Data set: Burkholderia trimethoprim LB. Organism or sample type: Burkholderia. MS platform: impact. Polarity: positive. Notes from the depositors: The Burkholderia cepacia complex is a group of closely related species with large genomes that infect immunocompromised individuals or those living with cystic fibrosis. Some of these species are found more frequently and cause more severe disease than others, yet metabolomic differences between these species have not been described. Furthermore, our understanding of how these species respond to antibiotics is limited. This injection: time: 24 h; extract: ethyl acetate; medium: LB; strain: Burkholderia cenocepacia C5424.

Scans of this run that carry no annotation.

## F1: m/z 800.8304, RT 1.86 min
m/z: 280.097,281.098,283.105,345.076,363.087,410.156,410.655,540.212,540.714,541.209,605.191
Intensity: 999,65,168,188,88,100,40,261,166,76,55

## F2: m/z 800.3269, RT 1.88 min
m/z: 280.097,281.099,283.105,345.075,363.085,410.155,410.656,540.212,540.713,541.214
Intensity: 999,56,90,102,60,83,37,286,134,62

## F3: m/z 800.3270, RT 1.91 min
m/z: 280.097,281.099,283.105,345.074,363.085,410.155,410.654,540.211,540.712,541.214
Intensity: 999,75,103,78,46,104,37,304,210,96

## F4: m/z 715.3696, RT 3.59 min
m/z: 84.960,249.090,267.101,285.115,295.097,296.098,313.108,314.110,331.118,332.122,505.231,506.236,523.243
Intensity: 59,55,52,48,905,96,999,125,677,80,706,175,194

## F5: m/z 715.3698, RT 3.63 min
m/z: 84.960,249.091,267.101,285.112,295.097,296.100,303.123,313.108,314.111,331.119,332.120,505.234,506.237,523.246,524.248
Intensity: 43,60,51,42,871,135,32,999,127,567,73,635,178,206,59

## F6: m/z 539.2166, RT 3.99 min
m/z: 283.075,284.078,301.086,302.089,319.096,320.100,329.080,330.085,347.092
Intensity: 999,138,716,97,212,30,215,34,67

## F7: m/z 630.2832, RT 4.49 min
m/z: 264.102,265.104,386.162,386.664,387.164
Intensity: 999,54,330,125,48

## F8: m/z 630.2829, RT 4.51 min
m/z: 264.102,386.162,386.662,387.163
Intensity: 999,334,191,43

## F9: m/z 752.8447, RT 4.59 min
m/z: 264.102,265.105,386.162,386.664,508.222,508.725,509.225
Intensity: 999,59,129,61,174,96,39

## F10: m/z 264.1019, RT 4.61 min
m/z: 70.065,91.054,97.040,120.081,125.072,129.051,138.057,151.046,154.074,160.052,169.056,182.049,199.062,245.128,262.098,264.102
Intensity: 55,104,42,87,41,37,69,46,56,80,88,109,81,59,110,999

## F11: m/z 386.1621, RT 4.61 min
m/z: 70.065,120.081,140.069,154.073,245.129,264.102,265.104,283.075,301.086,319.097
Intensity: 34,81,56,31,93,999,58,144,150,52

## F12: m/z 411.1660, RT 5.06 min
m/z: 162.066,181.086,225.077,226.079,243.088,321.135,322.141,337.130,353.125,367.138,381.116,383.169,411.166
Intensity: 39,164,763,70,46,55,42,50,58,67,47,57,999

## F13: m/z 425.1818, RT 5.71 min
m/z: 162.066,181.086,225.077,226.081,425.181
Intensity: 45,154,999,111,649

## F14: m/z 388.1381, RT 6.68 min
m/z: 81.045,123.067,181.086,230.118,245.103,247.120,257.105,258.110,259.120,261.099,262.103,275.114,276.121,291.146,292.149,304.099,388.138
Intensity: 41,435,77,133,165,34,42,32,44,255,42,196,60,999,152,58,297

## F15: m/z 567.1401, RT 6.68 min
m/z: 123.066,201.004,213.006,230.007,243.969,244.974,245.965,258.992,261.980,277.003,278.006,279.000,291.146,292.149,567.140
Intensity: 54,37,34,34,327,56,36,81,50,539,77,54,999,145,576

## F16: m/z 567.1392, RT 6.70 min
m/z: 123.067,210.989,213.004,243.968,244.973,245.965,258.993,261.979,277.003,278.005,278.999,291.146,292.149,567.140
Intensity: 60,34,36,435,80,45,89,58,677,93,57,999,164,451

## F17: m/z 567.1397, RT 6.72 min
m/z: 123.066,213.003,243.968,244.973,245.965,258.992,261.979,277.003,278.005,278.999,291.145,292.148,567.139
Intensity: 51,31,433,69,44,84,70,644,76,61,999,146,403

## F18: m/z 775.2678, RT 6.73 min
m/z: 181.086,317.053,470.108,485.132,486.134,487.131,775.269
Intensity: 33,104,44,999,271,94,488

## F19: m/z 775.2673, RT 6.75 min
m/z: 181.085,317.052,470.110,485.131,486.135,487.131,775.269
Intensity: 32,79,55,999,219,86,447

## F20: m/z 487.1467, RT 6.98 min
m/z: 393.137,394.142,411.094,429.105,442.073,453.102,457.098,458.103,471.115,472.122,487.146
Intensity: 130,37,54,39,39,43,346,82,120,123,999

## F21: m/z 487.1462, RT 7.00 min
m/z: 393.139,411.094,426.118,429.104,457.101,458.105,459.096,471.115,472.122,487.146
Intensity: 116,51,36,67,399,98,38,134,142,999

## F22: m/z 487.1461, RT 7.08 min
m/z: 378.116,393.139,394.142,409.135,411.096,412.099,425.113,426.119,429.106,441.105,442.078,443.121,453.106,454.110,457.101,458.104,459.100,471.116,472.124,473.125,487.147
Intensity: 16,172,33,28,64,17,25,50,63,31,35,42,60,22,482,121,39,157,200,54,999

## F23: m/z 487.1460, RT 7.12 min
m/z: 393.138,394.141,409.132,411.094,425.111,426.118,429.104,430.108,441.106,442.077,443.120,453.105,454.110,457.100,458.103,459.098,471.116,472.123,473.124,487.147
Intensity: 169,40,29,69,23,48,67,17,38,31,38,69,26,505,120,39,166,193,52,999

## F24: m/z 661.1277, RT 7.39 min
m/z: 157.014,165.000,185.009,213.004,214.007,215.001,235.120,240.051,291.145,367.140,371.089,447.116,448.119,449.114,661.126
Intensity: 36,34,239,675,58,40,92,38,159,36,96,999,215,97,64

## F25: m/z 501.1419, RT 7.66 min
m/z: 88.075,131.016,132.019,159.011,201.040,219.050,230.961,286.057,313.093,318.001,343.141,364.997,369.120,471.081,472.083,501.142
Intensity: 31,995,69,401,154,44,74,59,41,45,108,40,75,128,36,999

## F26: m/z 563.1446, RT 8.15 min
m/z: 181.086,182.089,201.078,232.097,300.029,301.031,315.038,332.993,348.017,363.041,364.043,365.037,531.120,532.123,533.105,563.145
Intensity: 999,103,30,178,181,31,34,51,39,958,190,114,127,35,38,867

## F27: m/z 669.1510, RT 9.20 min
m/z: 181.086,182.090,232.098,420.052,483.063,484.064,611.109,641.156,642.157,651.136,669.149
Intensity: 580,71,128,75,169,46,33,167,76,27,999

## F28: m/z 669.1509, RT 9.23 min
m/z: 181.086,182.090,232.096,420.049,421.054,473.078,483.062,484.064,485.063,579.138,611.106,625.123,626.129,641.155,642.159,643.158,651.139,652.142,669.149
Intensity: 605,60,119,80,21,20,213,54,29,28,56,23,36,203,74,40,36,23,999

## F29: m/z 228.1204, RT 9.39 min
m/z: 140.040,201.590,207.607,208.109,208.598,216.612,217.115,225.618
Intensity: 46,50,409,50,51,999,252,107

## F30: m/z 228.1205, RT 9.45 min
m/z: 140.039,158.049,208.109,217.114
Intensity: 187,217,449,999

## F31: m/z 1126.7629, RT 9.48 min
m/z: 376.260,377.263,751.510,752.513
Intensity: 999,237,239,111

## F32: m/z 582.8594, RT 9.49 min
m/z: 376.260,395.233,395.734,396.236,404.239,404.741,405.241,582.858
Intensity: 32,999,551,126,514,264,62,683

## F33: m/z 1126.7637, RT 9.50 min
m/z: 376.259,377.263,751.510,752.513
Intensity: 999,218,233,105

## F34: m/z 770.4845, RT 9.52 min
m/z: 376.260,395.233,398.241,399.245
Intensity: 42,42,999,160

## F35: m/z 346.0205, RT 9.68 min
m/z: 299.024,315.976,330.997,332.000,333.008,346.021
Intensity: 31,58,830,126,97,999

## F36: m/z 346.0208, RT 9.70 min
m/z: 315.975,330.997,332.001,332.995,346.021
Intensity: 86,919,175,73,999

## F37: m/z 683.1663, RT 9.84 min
m/z: 181.086,182.090,232.097,420.052,483.061,484.065,485.061,651.141,652.144,683.165
Intensity: 999,87,181,144,353,100,40,73,33,828

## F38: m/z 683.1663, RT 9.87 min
m/z: 181.086,182.090,232.097,420.050,483.061,484.064,485.059,651.138,683.165
Intensity: 999,104,203,156,366,100,46,81,818

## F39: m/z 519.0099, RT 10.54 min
m/z: 199.025,211.996,213.003,227.019,245.984,261.008,262.012,263.004,409.977,471.005
Intensity: 277,138,52,206,110,999,87,91,82,106

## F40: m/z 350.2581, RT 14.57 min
m/z: 112.028,131.001,231.143,295.195,313.203,331.216,350.257
Intensity: 114,313,130,203,138,150,999

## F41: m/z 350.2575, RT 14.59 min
m/z: 112.028,131.002,149.013,223.049,231.143,295.195,313.206,331.217,350.258
Intensity: 176,417,93,61,108,274,179,159,999

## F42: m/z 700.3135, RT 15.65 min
m/z: 95.085,563.503,659.285,660.289,661.293
Intensity: 44,235,999,379,71

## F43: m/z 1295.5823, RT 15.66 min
m/z: 659.286,660.290,661.292,977.434,977.936,978.439,978.939,1292.572,1293.075,1293.576,1294.081,1295.581
Intensity: 999,340,61,155,170,92,38,36,74,79,40,554

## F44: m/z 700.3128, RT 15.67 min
m/z: 563.501,659.285,660.289,661.290
Intensity: 133,999,358,65

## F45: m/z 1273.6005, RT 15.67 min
m/z: 581.241,582.245,637.303,638.307,639.311,1273.599
Intensity: 399,116,999,352,70,591

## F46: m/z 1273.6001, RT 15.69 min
m/z: 581.242,582.246,637.305,638.308,639.311,1273.598
Intensity: 146,44,999,333,65,505

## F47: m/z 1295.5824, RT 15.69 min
m/z: 659.286,660.290,661.293,977.432,977.934,978.436,978.940,1292.577,1293.076,1293.578,1294.078,1295.582
Intensity: 999,353,64,132,146,96,34,45,74,79,34,466

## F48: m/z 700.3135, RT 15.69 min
m/z: 563.503,659.286,660.289,661.292
Intensity: 107,999,335,66

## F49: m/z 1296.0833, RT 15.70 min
m/z: 659.287,659.787,660.290,661.292,977.434,977.936,978.438,978.943,1293.080,1293.581,1296.085
Intensity: 999,40,365,78,176,191,112,49,35,46,369

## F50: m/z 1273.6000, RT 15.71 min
m/z: 581.243,582.246,637.305,638.309,639.311,1273.602
Intensity: 143,34,999,337,73,613

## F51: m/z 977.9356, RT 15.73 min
m/z: 659.287,660.290,661.293,977.938
Intensity: 999,332,72,798

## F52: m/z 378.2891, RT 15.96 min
m/z: 112.028,121.034,131.001,223.049,245.159,323.227,341.236,378.289
Intensity: 588,145,367,166,218,122,112,999

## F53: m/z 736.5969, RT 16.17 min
m/z: 378.290,378.791,381.297,382.301,557.442,557.944,558.446,563.503
Intensity: 217,98,999,208,106,84,33,52

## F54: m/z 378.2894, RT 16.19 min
m/z: 95.085,112.029,131.001,149.012,223.049,245.160,323.226,341.236,359.247,378.288
Intensity: 40,190,308,82,96,60,214,162,56,999

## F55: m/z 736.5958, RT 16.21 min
m/z: 378.289,378.792,379.292,381.297,382.300,557.442,557.944,558.446,563.503
Intensity: 213,88,31,999,192,113,73,32,47

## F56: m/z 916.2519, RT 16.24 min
m/z: 378.289,378.791,379.294,557.443,557.945,558.445,558.945,736.594,737.098
Intensity: 999,441,91,576,387,161,56,42,47
